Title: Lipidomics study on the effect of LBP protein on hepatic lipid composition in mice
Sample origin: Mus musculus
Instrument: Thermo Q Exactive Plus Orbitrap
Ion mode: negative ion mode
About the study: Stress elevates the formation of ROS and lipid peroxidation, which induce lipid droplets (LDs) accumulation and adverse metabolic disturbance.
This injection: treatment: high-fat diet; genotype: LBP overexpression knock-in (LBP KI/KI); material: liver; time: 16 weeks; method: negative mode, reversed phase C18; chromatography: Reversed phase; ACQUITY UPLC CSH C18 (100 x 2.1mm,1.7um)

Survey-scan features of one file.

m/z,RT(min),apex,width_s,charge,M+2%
657.275,2.29,7.7e4,7,-,-
216.034,2.29,5.7e4,15,-,-
306.966,2.29,5.4e4,26,-,-
750.241,2.29,5.3e4,9,-,-
735.292,2.31,2.9e5,12,1,-
354.955,2.31,1.6e5,80,-,-
608.249,2.31,1.5e5,11,1,-
592.359,2.31,1.2e5,18,-,-
698.230,2.31,9.8e4,11,-,-
697.283,2.31,8.2e4,7,-,-
598.241,2.31,7.8e4,8,-,-
744.223,2.31,7.4e4,15,-,-
767.227,2.31,6.9e4,12,-,-
819.248,2.31,6.8e4,9,-,-
630.239,2.31,6.4e4,11,-,-
269.174,2.31,6.1e4,16,-,-
219.984,2.31,4.1e4,28,-,-
803.277,2.34,1.1e5,11,-,-
229.996,2.34,8.2e4,66,-,-
318.905,2.34,4.9e4,34,-,-
243.956,2.34,4.0e4,20,-,-
664.416,2.36,1.9e5,11,1,-
698.421,2.36,6.8e4,11,-,-
301.538,2.36,6.1e4,9,-,-
384.859,2.36,5.6e4,34,-,-
684.405,2.36,4.4e4,11,-,-
624.220,2.36,3.9e4,8,-,-
484.912,2.38,5.8e4,46,-,-
225.895,2.38,4.2e4,13,-,-
526.348,2.41,9.7e4,12,1,-
249.806,2.41,6.8e4,43,-,-
680.410,2.41,6.4e4,11,-,-
506.903,2.41,4.2e4,31,-,-
281.035,2.41,3.9e4,33,-,-
511.301,2.43,1.9e5,12,1,-
655.417,2.43,8.6e4,9,1,-
508.301,2.43,4.1e4,9,-,-
504.307,2.45,5.5e4,13,-,-
264.871,2.45,4.5e4,31,-,-
468.832,2.45,4.2e4,31,-,-
